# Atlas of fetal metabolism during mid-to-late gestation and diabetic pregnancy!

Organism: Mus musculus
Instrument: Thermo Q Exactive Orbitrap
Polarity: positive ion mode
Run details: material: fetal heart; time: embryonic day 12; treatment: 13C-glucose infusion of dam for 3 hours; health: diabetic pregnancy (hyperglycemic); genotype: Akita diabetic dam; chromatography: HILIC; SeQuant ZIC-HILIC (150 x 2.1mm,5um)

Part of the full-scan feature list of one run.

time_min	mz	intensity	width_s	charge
9.08	216.066	1.6e4	36	-
9.08	249.144	1.6e4	20	-
9.08	89.108	1.2e4	30	-
9.08	522.201	1.1e4	20	-
9.08	411.113	1.1e4	20	-
9.08	185.117	9.9e3	20	-
9.13	244.078	1.8e5	20	1
9.13	469.048	8.1e4	20	-
9.13	261.120	4.5e4	43	-
9.13	154.990	2.6e4	26	-
9.13	491.030	1.6e4	13	-
9.13	492.239	1.5e4	13	-
9.13	351.186	1.5e4	13	-
9.13	207.005	1.4e4	17	-
9.13	174.039	1.3e4	17	-
9.13	405.198	1.1e4	74	-
9.13	392.286	9.7e3	68	-
9.13	260.052	9.4e3	20	-
9.13	84.081	8.9e3	36	-
9.13	200.201	8.7e3	585	-
9.13	157.085	8.0e3	30	-
9.13	171.120	6.9e3	64	-
9.19	243.026	1.1e5	26	1
9.19	178.992	4.7e4	20	-
9.19	213.047	4.2e4	20	-
9.19	227.222	2.1e4	33	-
9.19	283.966	1.6e4	30	-
9.19	246.036	1.5e4	23	-
9.19	323.010	1.2e4	20	-
9.25	261.036	2.5e5	20	1
9.25	191.066	1.8e5	20	1
9.25	273.036	1.7e5	20	1
9.25	308.073	6.8e4	23	1
9.25	219.005	5.8e4	20	-
9.25	282.100	4.5e4	36	-
9.25	237.015	4.4e4	20	1
9.25	276.046	3.8e4	20	-
9.25	264.046	2.8e4	23	-
9.25	290.145	2.6e4	20	-
9.25	290.063	2.6e4	20	-
9.25	116.107	2.3e4	52	-
9.25	218.124	2.1e4	26	-
9.25	277.049	2.0e4	20	-
9.25	432.065	2.0e4	13	-
9.25	380.111	2.0e4	20	-
9.25	335.010	1.6e4	20	-
9.25	222.014	1.4e4	16	-
9.25	317.042	1.3e4	16	-
9.25	454.046	1.1e4	13	-
9.25	294.056	8.8e3	13	-
9.30	313.028	1.2e5	20	1
9.30	291.046	5.4e4	23	1
9.30	316.039	2.1e4	16	-
9.30	524.115	1.6e4	16	-
9.30	220.008	1.6e4	20	-
9.30	347.166	1.5e4	16	-
9.30	171.005	1.2e4	23	-
9.30	432.986	1.1e4	13	-
9.30	255.026	1.0e4	16	-
9.30	240.025	9.0e3	13	-
9.35	408.105	5.3e4	19	-
9.35	416.110	3.2e4	33	-
9.35	113.060	7.8e3	70	-
9.35	452.131	7.5e3	13	-
9.41	291.129	2.4e5	20	1
9.41	333.058	2.7e4	30	-
9.41	319.160	1.6e4	16	-
9.41	316.031	1.3e4	13	-
9.41	338.013	1.3e4	20	-
9.41	428.078	1.2e4	16	-
9.41	404.111	1.1e4	13	-
9.41	176.961	8.6e3	50	-
9.41	333.085	8.5e3	40	-
9.46	405.008	1.6e5	20	1
9.46	309.164	1.4e5	23	1
9.46	589.042	1.1e5	20	1
9.46	422.034	9.7e4	23	1
9.46	343.191	8.2e4	20	-
9.46	295.149	7.4e4	40	1
9.46	587.096	6.9e4	20	1
9.46	590.107	6.8e4	20	-
9.46	212.126	6.8e4	20	-
9.46	427.093	5.8e4	23	-
9.46	252.992	5.4e4	27	-
9.46	231.010	4.5e4	23	-
9.46	315.184	3.9e4	20	-
9.46	214.970	3.4e4	54	-
9.46	340.180	3.2e4	20	-
9.46	611.024	3.1e4	20	-
9.46	90.092	2.8e4	94	-
9.46	342.201	2.7e4	84	-
9.46	366.095	2.6e4	16	-
9.46	205.118	2.1e4	20	-
9.46	156.053	2.0e4	30	-
9.46	592.052	1.9e4	13	-
9.46	595.062	1.9e4	20	-
9.46	301.169	1.8e4	43	-
9.46	289.113	1.6e4	23	-
9.46	226.055	1.4e4	27	-
9.46	312.174	1.4e4	20	-
9.46	426.989	1.2e4	20	-
9.46	246.984	1.2e4	17	-
9.46	151.086	1.2e4	68	-
9.46	274.974	1.0e4	16	-
9.46	270.180	1.0e4	97	-
9.46	181.008	9.9e3	16	-
9.46	212.341	9.8e3	43	-
9.46	338.340	9.4e3	260	-
9.46	157.028	8.5e3	61	-
9.46	370.232	8.0e3	13	-
9.46	185.153	7.4e3	54	-
9.46	136.075	7.1e3	19	-
9.46	104.074	6.9e3	34	-
9.52	212.011	7.1e4	46	-
9.52	205.154	5.0e4	23	-
9.52	243.136	2.2e4	132	-
9.52	241.970	2.1e4	20	-
9.52	318.176	1.6e4	17	-
9.52	303.046	1.6e4	30	-
9.52	200.128	9.7e3	118	-
9.52	190.143	9.7e3	58	-
9.52	343.039	9.2e3	23	-
9.52	665.036	8.9e3	16	-
9.52	122.060	7.9e3	54	-
9.52	104.042	7.9e3	44	-
9.52	284.196	7.3e3	61	-
9.57	386.045	5.4e4	20	-
9.57	538.081	4.8e4	20	-
9.63	364.064	2.3e5	20	1
9.63	177.050	1.1e5	17	-
9.63	199.032	5.4e4	17	-
9.63	183.039	2.9e4	20	-
9.63	396.105	1.9e4	17	-
9.63	327.595	1.8e4	17	-
9.63	152.056	1.4e4	17	-
9.63	321.057	1.2e4	33	-
9.69	319.112	5.3e4	17	-
9.69	178.053	3.3e4	17	-
9.69	231.035	2.9e4	21	-
9.69	228.025	2.1e4	17	-
9.69	341.094	1.7e4	14	-
9.69	200.035	1.6e4	14	-
9.69	364.099	1.6e4	14	-
9.69	246.036	1.5e4	17	-
9.69	260.052	1.1e4	14	-
9.69	198.006	1.0e4	57	-
9.69	159.149	8.6e3	20	-
9.74	225.015	1.7e5	21	1
9.74	243.026	1.4e5	21	1
9.74	284.083	8.5e4	21	-
9.74	508.001	8.3e4	31	1
9.74	305.000	6.5e4	24	1
9.74	289.038	6.3e4	21	-
9.74	281.073	6.2e4	21	1
9.74	494.105	5.4e4	21	1
9.74	267.056	5.1e4	21	-
9.74	242.641	4.8e4	21	2
9.74	375.113	4.7e4	17	-
9.74	543.047	4.5e4	14	-
9.74	286.028	4.4e4	21	-
9.74	521.065	4.4e4	14	1
9.74	264.046	3.8e4	21	-
9.74	402.976	3.1e4	21	-
9.74	277.102	3.0e4	14	-
9.74	207.005	2.9e4	21	-
9.74	298.992	2.7e4	21	-
9.74	262.138	2.5e4	28	-
9.74	127.039	2.5e4	21	-
9.74	472.123	2.4e4	14	-
9.74	570.997	2.1e4	35	-
9.74	249.046	2.1e4	21	-
9.74	360.995	1.6e4	17	-
9.74	340.009	1.6e4	17	-
9.74	98.984	1.4e4	36	-
9.74	187.096	8.6e3	74	-
9.74	177.086	8.0e3	34	-
9.74	202.107	7.8e3	547	-
9.80	290.145	5.7e4	21	-
9.80	221.149	4.2e4	21	-
9.80	210.039	3.7e4	17	-
9.80	212.138	3.1e4	64	-
9.80	211.035	3.0e4	17	-
9.80	744.080	1.8e4	17	-
9.80	529.985	1.6e4	31	-
9.80	424.958	1.2e4	21	-
9.80	386.230	1.2e4	21	-
9.80	232.021	1.1e4	14	-
9.80	326.981	1.1e4	21	-
9.80	311.019	9.4e3	17	-
9.80	500.125	8.3e3	14	-
9.80	250.128	8.0e3	17	-
9.80	204.159	7.6e3	43	-
9.86	304.160	1.4e5	21	1
9.86	276.154	1.1e5	17	-
9.86	297.289	5.3e4	17	-
9.86	131.118	4.5e4	28	-
9.86	243.073	2.9e4	41	-
9.86	296.257	2.4e4	31	-
9.86	212.050	2.1e4	37	-
9.86	654.329	1.9e4	24	-
